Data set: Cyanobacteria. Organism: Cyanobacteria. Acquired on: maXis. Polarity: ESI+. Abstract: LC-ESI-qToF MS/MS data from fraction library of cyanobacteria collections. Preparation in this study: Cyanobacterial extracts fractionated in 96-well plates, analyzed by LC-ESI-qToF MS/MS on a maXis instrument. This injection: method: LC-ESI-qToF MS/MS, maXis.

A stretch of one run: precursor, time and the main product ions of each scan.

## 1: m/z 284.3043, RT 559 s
- 282.284:999
- 141.958:979
- 163.148:958
- 268.292:958
- 227.121:938
- 188.148:917
- 213.160:836
- 190.006:795
- 219.168:795
- 247.118:795

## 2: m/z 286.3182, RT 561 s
- 284.293:999
- 268.291:77
- 266.283:76
- 244.005:71
- 220.927:70
- 139.989:67
- 283.990:67
- 264.157:65
- 102.092:62
- 183.120:62

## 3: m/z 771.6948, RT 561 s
- 397.327:999
- 398.329:245
- 226.946:146
- 769.481:126
- 430.917:100
- 371.222:91
- 498.900:87
- 441.286:81
- 319.166:76
- 600.128:68

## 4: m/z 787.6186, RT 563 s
- 430.912:999
- 226.948:891
- 415.183:782
- 397.321:749
- 522.363:663
- 364.093:543
- 251.044:500
- 726.413:500
- 746.745:489
- 493.788:478

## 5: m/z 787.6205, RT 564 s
- 430.906:999
- 397.325:872
- 226.951:803
- 416.193:597
- 362.921:519
- 319.113:509
- 454.806:490
- 500.298:490
- 739.908:490
- 354.312:480

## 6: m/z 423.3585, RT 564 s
- 269.234:999
- 223.161:847
- 352.673:833
- 142.076:772
- 307.191:772
- 407.293:742
- 243.129:726
- 153.083:681
- 396.354:681
- 173.091:666

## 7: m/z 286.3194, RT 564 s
- 195.021:999
- 217.959:884
- 284.328:884
- 133.105:826
- 207.127:826
- 275.148:826
- 82.058:807
- 128.099:711
- 242.221:711
- 206.898:692

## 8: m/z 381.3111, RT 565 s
- 109.101:999
- 379.306:999
- 127.110:736
- 363.297:467
- 242.915:437
- 331.011:394
- 375.356:372
- 224.152:364
- 121.099:357
- 204.065:357

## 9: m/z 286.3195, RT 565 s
- 284.290:999
- 268.302:575
- 284.329:383
- 222.183:281
- 215.889:267
- 255.893:267
- 244.232:253

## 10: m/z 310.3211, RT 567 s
- 275.272:999
- 293.283:640
- 125.129:245
- 123.113:206
- 198.183:178
- 109.100:173
- 226.950:173
- 133.116:170
- 195.176:156
- 294.282:156

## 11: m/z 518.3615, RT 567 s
- 381.296:999
- 516.367:999
- 137.070:880
- 221.063:846
- 481.372:813
- 205.081:796
- 270.308:796
- 358.234:779
- 516.303:745
- 516.683:728

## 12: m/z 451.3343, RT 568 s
- 433.303:999
- 434.309:536
- 381.291:314
- 353.298:308
- 354.302:235
- 449.313:228
- 449.356:222
- 440.783:190
- 159.078:187
- 263.720:187

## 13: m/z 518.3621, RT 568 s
- 473.292:999
- 474.298:595
- 479.319:342
- 497.309:309
- 516.393:262
- 221.087:247
- 315.025:233
- 208.054:219
- 203.104:214
- 148.081:209

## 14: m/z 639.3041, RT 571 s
- 552.268:999
- 535.270:958
- 553.269:786
- 507.273:780
- 465.224:680
- 503.242:597
- 580.261:574
- 452.212:502
- 562.253:502
- 161.098:450

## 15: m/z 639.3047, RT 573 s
- 552.272:999
- 535.267:963
- 507.271:758
- 465.225:633
- 536.274:600
- 579.255:517
- 503.244:474
- 479.238:471
- 451.212:467
- 622.276:449

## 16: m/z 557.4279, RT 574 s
- 424.904:999
- 405.852:854
- 420.272:854
- 503.463:838
- 171.127:805
- 158.952:709
- 405.142:709
- 555.411:709
- 148.069:693
- 251.230:677

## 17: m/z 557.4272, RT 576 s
- 519.324:999
- 433.277:845
- 419.262:826
- 555.841:826
- 213.018:807
- 241.036:730
- 249.109:730
- 394.280:730
- 471.934:730
- 158.958:711

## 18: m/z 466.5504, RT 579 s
- 242.284:999
- 353.299:891
- 128.959:830
- 251.980:723
- 292.265:645
- 387.266:645
- 411.273:645
- 225.101:630
- 372.190:630
- 368.315:615

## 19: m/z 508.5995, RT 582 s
- 467.350:999
- 288.916:537
- 465.437:509
- 364.861:500
- 310.275:481
- 463.262:472
- 273.174:453
- 270.313:435
- 301.130:425
- 419.309:425

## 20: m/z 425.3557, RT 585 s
- 191.104:999
- 173.094:725
- 407.331:560
- 408.331:469
- 192.110:437
- 231.139:368
- 145.097:291
- 215.138:212
- 409.342:185
- 174.097:183

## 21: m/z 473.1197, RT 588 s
- 471.101:999
- 172.115:132
- 116.052:121
- 60.060:75
- 286.032:69
- 471.329:56
- 173.118:53
- 158.103:39
- 433.319:39
- 149.105:35

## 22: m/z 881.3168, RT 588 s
- 471.104:999
- 473.102:630
- 472.101:415
- 474.104:278
- 172.114:182
- 475.099:159
- 268.021:99
- 336.922:86
- 226.954:81
- 879.530:73

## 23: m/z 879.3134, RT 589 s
- 471.105:999
- 473.100:741
- 472.105:251
- 475.100:219
- 474.104:160
- 172.114:89
- 286.037:79
- 476.101:79
- 522.598:66
- 696.189:66

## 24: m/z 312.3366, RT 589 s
- 237.121:999
- 88.073:791
- 310.307:791
- 158.963:749
- 270.267:729

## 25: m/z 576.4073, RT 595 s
- 573.418:999
- 574.408:849
- 574.469:624
- 135.048:612
- 250.244:587
- 341.346:562
- 573.386:562
- 247.131:549
- 321.239:549
- 458.335:537

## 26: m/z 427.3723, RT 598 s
- 191.105:999
- 409.344:634
- 173.093:479
- 226.947:309
- 410.346:210
- 174.094:165
- 175.111:151
- 192.109:151
- 241.156:132
- 201.125:103

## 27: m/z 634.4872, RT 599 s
- 559.263:999
- 430.913:349
- 619.289:306
- 362.929:291
- 620.286:230
- 631.437:215
- 560.271:198
- 503.232:185
- 514.240:145
- 587.260:139

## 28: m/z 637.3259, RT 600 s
- 362.925:999
- 619.287:813
- 634.150:788
- 559.271:740
- 430.908:659
- 226.950:655
- 635.144:623
- 587.256:587
- 498.897:513
- 620.301:469

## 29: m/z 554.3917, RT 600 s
- 552.387:999
- 551.907:543
- 210.111:504
- 297.308:504
- 161.136:475
- 254.275:436
- 498.233:436
- 543.383:427
- 311.306:417
- 299.353:397

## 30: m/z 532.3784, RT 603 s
- 226.950:999
- 210.111:718
- 530.400:718
- 521.872:676
- 359.278:633
- 530.111:633
- 165.995:619
- 378.827:619
- 474.259:605
- 341.342:577

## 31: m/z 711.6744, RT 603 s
- 367.317:999
- 368.333:107
- 369.324:100
- 466.566:86
- 373.884:79
- 708.504:79
- 158.980:76
- 226.950:72
- 707.483:72
- 458.250:65

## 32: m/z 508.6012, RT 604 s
- 403.310:999
- 506.565:932
- 226.951:879
- 306.892:826
- 256.299:800
- 373.217:786
- 467.822:786
- 488.539:786
- 449.329:760
- 397.249:746

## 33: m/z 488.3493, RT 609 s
- 185.102:999
- 139.112:910
- 477.335:856
- 135.076:821
- 167.989:802
- 351.206:802
- 449.802:802
- 421.020:785
- 226.944:714
- 336.751:678

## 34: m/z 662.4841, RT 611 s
- 566.281:999
- 549.287:751
- 593.281:641
- 421.238:589
- 503.240:572
- 524.839:525
- 465.234:514
- 521.294:479
- 649.301:433
- 575.252:364

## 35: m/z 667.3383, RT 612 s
- 549.282:999
- 504.246:572
- 566.292:526
- 421.240:508
- 649.300:461
- 423.251:421
- 575.261:397
- 576.274:397
- 550.287:380
- 664.459:350

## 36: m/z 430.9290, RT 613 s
- 226.950:999
- 135.048:131
- 158.962:107
- 362.932:106
- 320.293:94
- 429.319:93
- 429.287:92
- 388.259:71
- 227.958:68
- 318.934:66

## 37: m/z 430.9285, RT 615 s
- 226.950:999
- 158.963:104
- 429.324:81
- 184.901:70
- 135.049:68
- 188.117:66
- 320.859:62
- 428.301:62
- 428.364:58
- 427.345:57

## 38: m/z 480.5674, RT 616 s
- 444.822:999
- 217.078:981
- 242.289:944
- 439.194:944
- 441.303:906
- 91.051:869
- 368.766:647
- 411.332:647
- 478.540:574
- 439.300:500

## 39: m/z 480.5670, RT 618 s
- 242.283:999
- 249.140:890
- 478.520:871
- 167.071:853
- 471.800:817
- 401.230:799
- 346.888:744
- 422.766:726
- 455.357:690
- 312.843:654

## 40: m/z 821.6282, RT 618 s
- 226.949:999
- 522.592:469
- 125.131:438
- 663.296:384
- 362.917:369
- 193.082:353
- 284.128:346
- 495.303:346
- 619.989:346
- 491.345:315

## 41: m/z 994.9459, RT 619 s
- 522.594:999
- 523.598:339
- 524.598:126
- 481.250:33
- 525.598:32
- 454.839:28
- 522.465:26
- 521.578:25
- 381.209:22
- 537.400:22

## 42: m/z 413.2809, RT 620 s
- 410.470:999
- 301.136:407
- 411.480:342
- 411.309:315
- 146.191:172
- 137.131:164
- 187.152:161
- 410.255:161
- 172.116:158
- 395.347:152

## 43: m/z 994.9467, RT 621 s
- 522.593:999
- 523.595:393
- 524.602:146
- 226.949:67
- 519.514:66
- 430.910:58
- 494.560:56
- 367.148:55
- 525.609:51
- 992.464:47

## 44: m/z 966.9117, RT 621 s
- 494.563:999
- 495.568:324
- 495.298:224
- 305.173:116
- 226.950:86
- 496.293:70
- 496.570:63
- 550.218:58
- 187.967:54
- 466.544:51

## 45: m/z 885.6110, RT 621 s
- 494.564:999
- 495.299:403
- 495.568:381
- 496.304:212
- 413.259:182
- 226.948:107
- 496.566:100
- 881.573:82
- 885.613:70
- 410.470:67

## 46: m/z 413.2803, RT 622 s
- 410.473:999
- 301.138:932
- 411.471:789
- 167.143:339
- 109.096:325
- 411.301:287
- 411.349:263
- 142.071:239
- 104.117:234
- 411.125:234

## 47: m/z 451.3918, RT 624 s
- 413.263:999
- 449.338:958
- 449.260:637
- 205.161:427
- 259.016:379
- 319.002:354
- 383.139:354
- 385.172:338
- 211.035:314
- 226.944:314

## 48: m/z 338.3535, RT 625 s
- 321.314:999
- 303.305:475
- 114.088:245
- 111.114:244
- 304.306:242
- 149.135:204
- 322.315:189
- 226.211:167
- 156.136:150
- 142.122:141

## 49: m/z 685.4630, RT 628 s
- 226.950:999
- 613.154:430
- 158.967:404
- 683.482:404
- 139.053:331
- 482.967:304
- 120.983:291
- 346.788:291
- 522.554:284
- 242.927:278

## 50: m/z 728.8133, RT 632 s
- 685.437:999
- 686.436:323
- 252.873:131
- 688.451:131
- 725.487:130
- 226.948:126
- 687.445:107
- 526.839:96
- 725.525:93
- 590.793:85

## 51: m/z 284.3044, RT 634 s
- 222.124:999
- 282.269:837
- 111.109:793
- 163.107:749
- 282.208:749
- 247.172:720
- 130.873:676
- 186.083:632
- 202.020:632
- 218.988:632

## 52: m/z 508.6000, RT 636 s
- 226.952:999
- 306.894:837
- 468.367:603
- 506.556:603
- 464.519:549
- 369.425:495
- 437.156:477
- 415.775:459
- 499.860:450
- 123.113:432

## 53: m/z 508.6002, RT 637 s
- 256.306:999
- 371.156:804
- 227.205:727
- 470.529:675
- 344.305:649
- 474.306:622
- 504.821:596
- 439.156:584
- 391.856:570
- 453.791:570

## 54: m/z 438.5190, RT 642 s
- 415.216:999
- 323.218:774
- 298.183:757
- 371.160:645
- 404.906:645
- 159.113:613
- 435.343:596

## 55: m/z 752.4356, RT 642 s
- 709.380:999
- 710.379:463
- 711.383:352
- 712.380:281
- 158.960:127
- 750.504:103
- 709.467:100
- 253.111:88
- 494.584:87
- 226.950:85

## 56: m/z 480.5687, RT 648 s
- 451.763:999
- 184.910:845
- 256.291:845
- 228.270:787
- 184.883:769
- 200.947:769
- 449.731:769
- 142.079:749
- 186.856:749
- 185.894:730

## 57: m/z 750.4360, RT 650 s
- 709.381:999
- 711.380:438
- 710.382:421
- 712.389:198
- 226.950:89
- 713.388:56
- 693.343:52
- 653.315:43
- 426.166:40
- 494.560:40

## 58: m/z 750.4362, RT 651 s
- 709.379:999
- 710.382:664
- 711.380:584
- 712.383:381
- 693.355:92
- 226.944:54
- 653.319:51
- 447.901:50
- 685.428:50
- 747.859:47

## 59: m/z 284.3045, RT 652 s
- 282.278:999
- 263.892:746
- 266.288:676
- 276.160:662
- 109.094:647
- 237.002:633
- 256.113:633
- 268.294:619
- 127.146:577
- 240.872:563

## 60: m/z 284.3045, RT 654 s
- 257.161:999
- 247.900:959
- 282.285:959
- 163.145:799
- 266.279:799
- 126.966:759
- 212.199:720
